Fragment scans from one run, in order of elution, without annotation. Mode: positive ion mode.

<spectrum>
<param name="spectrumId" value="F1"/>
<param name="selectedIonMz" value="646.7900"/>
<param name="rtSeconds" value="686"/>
<ions>
  <ion moz="313.1957" rel="42"/>
  <ion moz="380.2436" rel="46"/>
  <ion moz="389.2566" rel="54"/>
  <ion moz="409.2694" rel="100"/>
  <ion moz="438.2956" rel="55"/>
  <ion moz="447.2918" rel="46"/>
  <ion moz="468.3111" rel="41"/>
  <ion moz="496.3429" rel="45"/>
  <ion moz="505.3376" rel="46"/>
  <ion moz="632.4203" rel="63"/>
</ions>
</spectrum>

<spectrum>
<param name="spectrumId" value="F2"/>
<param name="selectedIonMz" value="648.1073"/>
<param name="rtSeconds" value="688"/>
<ions>
  <ion moz="117.0883" rel="1"/>
  <ion moz="409.2712" rel="1"/>
  <ion moz="447.2958" rel="1"/>
  <ion moz="496.3319" rel="1"/>
  <ion moz="505.3377" rel="1"/>
  <ion moz="563.3777" rel="1"/>
  <ion moz="621.4182" rel="1"/>
  <ion moz="632.0861" rel="1"/>
  <ion moz="632.4243" rel="1"/>
  <ion moz="648.1053" rel="100"/>
</ions>
</spectrum>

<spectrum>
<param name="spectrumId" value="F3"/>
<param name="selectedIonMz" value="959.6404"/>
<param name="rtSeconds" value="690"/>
<ions>
  <ion moz="417.2523" rel="2"/>
  <ion moz="591.3751" rel="3"/>
  <ion moz="707.4605" rel="3"/>
  <ion moz="737.5005" rel="2"/>
  <ion moz="765.5061" rel="3"/>
  <ion moz="823.5559" rel="2"/>
  <ion moz="881.5909" rel="2"/>
  <ion moz="957.1552" rel="3"/>
  <ion moz="957.6788" rel="2"/>
  <ion moz="959.6414" rel="100"/>
</ions>
</spectrum>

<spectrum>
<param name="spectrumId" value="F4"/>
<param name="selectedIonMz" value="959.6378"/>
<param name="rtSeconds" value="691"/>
<ions>
  <ion moz="87.0421" rel="2"/>
  <ion moz="417.2455" rel="2"/>
  <ion moz="475.2856" rel="2"/>
  <ion moz="533.3376" rel="2"/>
  <ion moz="563.3757" rel="2"/>
  <ion moz="649.4197" rel="3"/>
  <ion moz="737.4922" rel="2"/>
  <ion moz="823.5250" rel="2"/>
  <ion moz="957.1752" rel="2"/>
  <ion moz="959.6431" rel="100"/>
</ions>
</spectrum>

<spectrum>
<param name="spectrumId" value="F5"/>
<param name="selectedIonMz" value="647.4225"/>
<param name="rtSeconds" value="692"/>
<ions>
  <ion moz="389.2580" rel="4"/>
  <ion moz="409.2654" rel="3"/>
  <ion moz="423.2623" rel="4"/>
  <ion moz="438.2923" rel="3"/>
  <ion moz="447.2934" rel="5"/>
  <ion moz="621.4220" rel="4"/>
  <ion moz="632.0876" rel="9"/>
  <ion moz="632.4180" rel="7"/>
  <ion moz="632.7700" rel="3"/>
  <ion moz="647.4245" rel="100"/>
</ions>
</spectrum>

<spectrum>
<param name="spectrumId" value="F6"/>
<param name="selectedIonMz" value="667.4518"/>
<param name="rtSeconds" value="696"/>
<ions>
  <ion moz="652.1071" rel="4"/>
  <ion moz="667.4484" rel="100"/>
</ions>
</spectrum>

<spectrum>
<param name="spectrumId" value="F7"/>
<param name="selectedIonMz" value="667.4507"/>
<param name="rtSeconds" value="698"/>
<ions>
  <ion moz="438.7996" rel="2"/>
  <ion moz="651.7651" rel="4"/>
  <ion moz="652.1030" rel="2"/>
  <ion moz="667.4496" rel="100"/>
</ions>
</spectrum>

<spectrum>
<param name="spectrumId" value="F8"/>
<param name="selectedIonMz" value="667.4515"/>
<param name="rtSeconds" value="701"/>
<ions>
  <ion moz="389.2417" rel="1"/>
  <ion moz="417.2514" rel="1"/>
  <ion moz="423.2651" rel="1"/>
  <ion moz="481.3085" rel="1"/>
  <ion moz="621.4183" rel="1"/>
  <ion moz="651.4297" rel="2"/>
  <ion moz="651.7728" rel="3"/>
  <ion moz="652.1063" rel="2"/>
  <ion moz="652.4435" rel="1"/>
  <ion moz="667.4520" rel="100"/>
</ions>
</spectrum>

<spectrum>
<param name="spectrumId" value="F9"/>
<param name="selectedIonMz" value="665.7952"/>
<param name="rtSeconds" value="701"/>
<ions>
  <ion moz="157.1036" rel="35"/>
  <ion moz="389.2560" rel="39"/>
  <ion moz="417.2502" rel="31"/>
  <ion moz="438.2918" rel="33"/>
  <ion moz="447.2983" rel="43"/>
  <ion moz="475.2908" rel="40"/>
  <ion moz="496.3281" rel="36"/>
  <ion moz="651.4385" rel="100"/>
  <ion moz="651.7661" rel="61"/>
  <ion moz="652.1079" rel="36"/>
</ions>
</spectrum>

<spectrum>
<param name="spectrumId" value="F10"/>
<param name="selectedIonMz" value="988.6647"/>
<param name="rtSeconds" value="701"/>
<ions>
  <ion moz="229.1403" rel="2"/>
  <ion moz="533.3348" rel="2"/>
  <ion moz="591.3860" rel="3"/>
  <ion moz="986.1895" rel="4"/>
  <ion moz="988.6625" rel="100"/>
</ions>
</spectrum>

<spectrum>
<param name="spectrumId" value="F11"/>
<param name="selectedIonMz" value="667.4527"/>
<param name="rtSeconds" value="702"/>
<ions>
  <ion moz="380.2447" rel="1"/>
  <ion moz="438.2844" rel="1"/>
  <ion moz="447.2953" rel="1"/>
  <ion moz="467.3000" rel="1"/>
  <ion moz="621.4298" rel="1"/>
  <ion moz="649.4168" rel="1"/>
  <ion moz="651.4435" rel="3"/>
  <ion moz="651.7789" rel="2"/>
  <ion moz="652.1071" rel="1"/>
  <ion moz="667.4522" rel="100"/>
</ions>
</spectrum>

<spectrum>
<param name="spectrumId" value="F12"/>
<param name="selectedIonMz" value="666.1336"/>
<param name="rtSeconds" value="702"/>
<ions>
  <ion moz="394.2458" rel="29"/>
  <ion moz="438.7913" rel="37"/>
  <ion moz="447.2936" rel="50"/>
  <ion moz="467.8093" rel="37"/>
  <ion moz="505.3357" rel="30"/>
  <ion moz="533.3356" rel="28"/>
  <ion moz="621.4285" rel="29"/>
  <ion moz="651.4346" rel="100"/>
  <ion moz="651.7709" rel="52"/>
  <ion moz="652.1013" rel="39"/>
</ions>
</spectrum>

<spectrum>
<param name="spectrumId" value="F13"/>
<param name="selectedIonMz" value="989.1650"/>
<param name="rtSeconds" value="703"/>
<ions>
  <ion moz="157.1224" rel="3"/>
  <ion moz="229.1429" rel="2"/>
  <ion moz="475.2930" rel="3"/>
  <ion moz="707.4539" rel="2"/>
  <ion moz="765.4999" rel="4"/>
  <ion moz="987.1727" rel="3"/>
  <ion moz="989.1638" rel="100"/>
</ions>
</spectrum>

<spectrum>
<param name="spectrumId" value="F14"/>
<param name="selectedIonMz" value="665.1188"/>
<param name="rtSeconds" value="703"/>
<ions>
  <ion moz="380.2498" rel="38"/>
  <ion moz="389.2472" rel="61"/>
  <ion moz="429.2800" rel="35"/>
  <ion moz="438.2952" rel="43"/>
  <ion moz="467.8026" rel="35"/>
  <ion moz="496.3330" rel="39"/>
  <ion moz="505.3327" rel="45"/>
  <ion moz="651.4305" rel="100"/>
  <ion moz="651.7768" rel="48"/>
  <ion moz="652.1119" rel="51"/>
</ions>
</spectrum>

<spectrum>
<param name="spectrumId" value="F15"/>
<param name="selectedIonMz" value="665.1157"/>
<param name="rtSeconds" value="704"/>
<ions>
  <ion moz="380.2470" rel="48"/>
  <ion moz="389.2531" rel="71"/>
  <ion moz="409.2685" rel="90"/>
  <ion moz="438.2906" rel="63"/>
  <ion moz="447.2922" rel="56"/>
  <ion moz="475.2869" rel="61"/>
  <ion moz="621.4239" rel="52"/>
  <ion moz="651.4328" rel="100"/>
  <ion moz="651.7692" rel="94"/>
  <ion moz="652.1102" rel="94"/>
</ions>
</spectrum>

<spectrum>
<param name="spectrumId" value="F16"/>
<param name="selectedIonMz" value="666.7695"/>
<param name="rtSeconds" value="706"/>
<ions>
  <ion moz="313.1999" rel="3"/>
  <ion moz="389.2518" rel="4"/>
  <ion moz="409.2702" rel="6"/>
  <ion moz="438.2876" rel="5"/>
  <ion moz="447.2944" rel="4"/>
  <ion moz="467.3124" rel="6"/>
  <ion moz="563.3810" rel="5"/>
  <ion moz="621.4241" rel="4"/>
  <ion moz="651.7784" rel="6"/>
  <ion moz="666.7701" rel="100"/>
</ions>
</spectrum>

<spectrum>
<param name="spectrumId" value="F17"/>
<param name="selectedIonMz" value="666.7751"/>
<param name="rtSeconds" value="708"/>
<ions>
  <ion moz="389.2506" rel="7"/>
  <ion moz="467.3095" rel="7"/>
  <ion moz="495.2714" rel="18"/>
  <ion moz="496.2687" rel="9"/>
  <ion moz="496.3345" rel="7"/>
  <ion moz="551.3281" rel="11"/>
  <ion moz="563.3838" rel="10"/>
  <ion moz="608.3938" rel="6"/>
  <ion moz="651.7656" rel="8"/>
  <ion moz="666.7731" rel="100"/>
</ions>
</spectrum>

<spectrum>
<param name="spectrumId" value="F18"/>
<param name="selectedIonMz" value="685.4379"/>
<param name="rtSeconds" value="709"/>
<ions>
  <ion moz="667.7874" rel="1"/>
  <ion moz="685.4380" rel="100"/>
</ions>
</spectrum>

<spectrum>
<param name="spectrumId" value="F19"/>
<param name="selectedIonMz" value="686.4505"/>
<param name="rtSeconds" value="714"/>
<ions>
  <ion moz="417.2470" rel="2"/>
  <ion moz="452.2780" rel="3"/>
  <ion moz="475.2862" rel="2"/>
  <ion moz="533.3353" rel="3"/>
  <ion moz="668.1308" rel="2"/>
  <ion moz="670.7865" rel="7"/>
  <ion moz="671.1210" rel="4"/>
  <ion moz="671.4493" rel="3"/>
  <ion moz="683.4429" rel="4"/>
  <ion moz="686.4532" rel="100"/>
</ions>
</spectrum>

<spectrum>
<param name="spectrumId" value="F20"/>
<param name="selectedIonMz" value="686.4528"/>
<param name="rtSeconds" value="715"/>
<ions>
  <ion moz="417.2413" rel="2"/>
  <ion moz="481.3060" rel="2"/>
  <ion moz="511.3343" rel="2"/>
  <ion moz="533.3237" rel="2"/>
  <ion moz="649.4241" rel="2"/>
  <ion moz="670.7784" rel="5"/>
  <ion moz="671.1177" rel="6"/>
  <ion moz="671.4559" rel="2"/>
  <ion moz="684.4548" rel="2"/>
  <ion moz="686.4534" rel="100"/>
</ions>
</spectrum>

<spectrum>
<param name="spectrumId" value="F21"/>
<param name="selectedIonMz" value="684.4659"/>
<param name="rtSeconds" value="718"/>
<ions>
  <ion moz="135.0037" rel="48"/>
  <ion moz="176.0658" rel="70"/>
  <ion moz="417.2421" rel="44"/>
  <ion moz="423.2658" rel="56"/>
  <ion moz="452.2849" rel="64"/>
  <ion moz="467.3066" rel="61"/>
  <ion moz="539.3482" rel="57"/>
  <ion moz="670.7805" rel="99"/>
  <ion moz="671.1216" rel="100"/>
  <ion moz="671.4466" rel="84"/>
</ions>
</spectrum>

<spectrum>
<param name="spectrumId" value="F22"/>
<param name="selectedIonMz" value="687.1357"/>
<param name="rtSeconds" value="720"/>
<ions>
  <ion moz="380.2451" rel="1"/>
  <ion moz="394.2433" rel="1"/>
  <ion moz="467.3103" rel="2"/>
  <ion moz="496.3325" rel="1"/>
  <ion moz="525.8497" rel="1"/>
  <ion moz="649.4124" rel="1"/>
  <ion moz="670.7906" rel="1"/>
  <ion moz="671.1240" rel="3"/>
  <ion moz="685.4374" rel="7"/>
  <ion moz="687.1363" rel="100"/>
</ions>
</spectrum>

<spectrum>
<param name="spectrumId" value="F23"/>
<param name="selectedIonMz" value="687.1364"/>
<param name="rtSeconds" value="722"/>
<ions>
  <ion moz="380.2446" rel="1"/>
  <ion moz="409.2640" rel="1"/>
  <ion moz="438.2908" rel="2"/>
  <ion moz="447.2899" rel="2"/>
  <ion moz="496.3403" rel="1"/>
  <ion moz="621.4277" rel="1"/>
  <ion moz="670.7850" rel="1"/>
  <ion moz="671.4486" rel="1"/>
  <ion moz="685.4396" rel="7"/>
  <ion moz="687.1363" rel="100"/>
</ions>
</spectrum>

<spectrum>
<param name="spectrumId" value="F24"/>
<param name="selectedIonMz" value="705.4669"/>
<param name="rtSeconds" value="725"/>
<ions>
  <ion moz="686.8054" rel="23"/>
  <ion moz="687.1310" rel="24"/>
  <ion moz="687.4621" rel="22"/>
  <ion moz="687.8000" rel="5"/>
  <ion moz="690.1350" rel="5"/>
  <ion moz="690.4687" rel="7"/>
  <ion moz="705.4669" rel="100"/>
</ions>
</spectrum>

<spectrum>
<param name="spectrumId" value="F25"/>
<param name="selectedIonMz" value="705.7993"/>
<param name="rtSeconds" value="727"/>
<ions>
  <ion moz="135.0027" rel="4"/>
  <ion moz="452.2817" rel="4"/>
  <ion moz="481.8170" rel="3"/>
  <ion moz="686.7972" rel="8"/>
  <ion moz="687.1372" rel="12"/>
  <ion moz="687.4656" rel="9"/>
  <ion moz="690.1301" rel="3"/>
  <ion moz="690.4554" rel="4"/>
  <ion moz="690.8077" rel="3"/>
  <ion moz="705.8022" rel="100"/>
</ions>
</spectrum>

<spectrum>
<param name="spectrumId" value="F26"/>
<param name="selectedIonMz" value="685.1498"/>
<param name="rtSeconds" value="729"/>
<ions>
  <ion moz="135.0034" rel="73"/>
  <ion moz="176.0681" rel="74"/>
  <ion moz="380.2500" rel="96"/>
  <ion moz="683.4129" rel="100"/>
</ions>
</spectrum>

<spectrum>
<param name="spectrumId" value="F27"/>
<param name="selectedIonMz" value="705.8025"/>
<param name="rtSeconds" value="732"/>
<ions>
  <ion moz="134.9997" rel="3"/>
  <ion moz="452.2860" rel="4"/>
  <ion moz="533.3299" rel="3"/>
  <ion moz="686.8017" rel="3"/>
  <ion moz="687.4695" rel="2"/>
  <ion moz="690.1432" rel="4"/>
  <ion moz="690.4636" rel="6"/>
  <ion moz="690.7964" rel="3"/>
  <ion moz="691.1350" rel="3"/>
  <ion moz="705.8017" rel="100"/>
</ions>
</spectrum>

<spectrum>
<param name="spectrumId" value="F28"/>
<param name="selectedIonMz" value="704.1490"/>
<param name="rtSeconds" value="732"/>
<ions>
  <ion moz="417.2445" rel="34"/>
  <ion moz="423.2619" rel="40"/>
  <ion moz="423.7616" rel="34"/>
  <ion moz="452.2883" rel="62"/>
  <ion moz="481.3112" rel="49"/>
  <ion moz="675.1258" rel="33"/>
  <ion moz="690.1295" rel="97"/>
  <ion moz="690.4701" rel="100"/>
  <ion moz="690.8060" rel="42"/>
  <ion moz="691.1275" rel="39"/>
</ions>
</spectrum>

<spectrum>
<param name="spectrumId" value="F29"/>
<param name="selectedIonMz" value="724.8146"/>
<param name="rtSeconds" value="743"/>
<ions>
  <ion moz="135.0050" rel="9"/>
  <ion moz="661.5372" rel="21"/>
  <ion moz="662.5437" rel="6"/>
  <ion moz="685.4446" rel="12"/>
  <ion moz="686.4601" rel="7"/>
  <ion moz="706.1471" rel="18"/>
  <ion moz="706.4899" rel="17"/>
  <ion moz="706.8115" rel="14"/>
  <ion moz="709.4727" rel="6"/>
  <ion moz="724.8124" rel="100"/>
</ions>
</spectrum>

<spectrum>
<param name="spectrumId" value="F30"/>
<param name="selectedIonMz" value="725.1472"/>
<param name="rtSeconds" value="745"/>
<ions>
  <ion moz="661.5382" rel="21"/>
  <ion moz="685.4372" rel="10"/>
  <ion moz="686.4402" rel="8"/>
  <ion moz="706.1505" rel="10"/>
  <ion moz="706.4836" rel="18"/>
  <ion moz="706.8282" rel="11"/>
  <ion moz="709.4780" rel="6"/>
  <ion moz="709.8186" rel="6"/>
  <ion moz="710.8168" rel="5"/>
  <ion moz="725.1513" rel="100"/>
</ions>
</spectrum>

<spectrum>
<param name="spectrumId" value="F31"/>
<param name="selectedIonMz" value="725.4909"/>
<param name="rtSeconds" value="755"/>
<ions>
  <ion moz="452.2739" rel="5"/>
  <ion moz="661.5341" rel="23"/>
  <ion moz="662.5444" rel="9"/>
  <ion moz="685.4388" rel="8"/>
  <ion moz="686.4400" rel="8"/>
  <ion moz="705.4653" rel="5"/>
  <ion moz="706.4724" rel="5"/>
  <ion moz="706.8198" rel="5"/>
  <ion moz="710.4836" rel="5"/>
  <ion moz="725.4891" rel="100"/>
</ions>
</spectrum>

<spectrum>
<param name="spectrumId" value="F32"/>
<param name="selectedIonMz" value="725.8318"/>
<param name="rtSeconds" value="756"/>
<ions>
  <ion moz="661.5393" rel="56"/>
  <ion moz="662.5372" rel="10"/>
  <ion moz="685.4373" rel="7"/>
  <ion moz="686.4342" rel="6"/>
  <ion moz="725.8275" rel="100"/>
</ions>
</spectrum>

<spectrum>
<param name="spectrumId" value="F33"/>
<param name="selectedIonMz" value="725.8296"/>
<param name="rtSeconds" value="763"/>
<ions>
  <ion moz="90.9736" rel="2"/>
  <ion moz="409.2698" rel="3"/>
  <ion moz="496.3287" rel="3"/>
  <ion moz="505.3368" rel="2"/>
  <ion moz="661.5397" rel="9"/>
  <ion moz="662.5436" rel="3"/>
  <ion moz="685.4417" rel="6"/>
  <ion moz="725.8298" rel="100"/>
</ions>
</spectrum>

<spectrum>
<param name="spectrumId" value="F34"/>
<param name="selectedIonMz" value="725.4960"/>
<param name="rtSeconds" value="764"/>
<ions>
  <ion moz="135.0033" rel="2"/>
  <ion moz="186.1247" rel="2"/>
  <ion moz="215.1269" rel="2"/>
  <ion moz="380.2417" rel="2"/>
  <ion moz="467.3091" rel="2"/>
  <ion moz="505.3323" rel="2"/>
  <ion moz="661.5388" rel="11"/>
  <ion moz="662.5453" rel="4"/>
  <ion moz="685.4329" rel="3"/>
  <ion moz="725.4960" rel="100"/>
</ions>
</spectrum>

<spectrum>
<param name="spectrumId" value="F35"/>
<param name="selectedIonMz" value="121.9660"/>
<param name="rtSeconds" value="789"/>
<ions>
  <ion moz="62.9299" rel="42"/>
  <ion moz="79.0572" rel="25"/>
  <ion moz="83.0601" rel="100"/>
  <ion moz="106.0662" rel="52"/>
  <ion moz="107.0703" rel="38"/>
  <ion moz="108.0618" rel="36"/>
  <ion moz="121.9656" rel="30"/>
</ions>
</spectrum>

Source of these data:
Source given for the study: food metagenome
Mass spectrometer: maXis
Setting: solid material, frozen
Method: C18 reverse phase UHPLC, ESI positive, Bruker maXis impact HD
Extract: ethanol-water (19:1)
Material: Cheese_sheep_hard
Study: GFOP - Food - Beverage - Data set 1
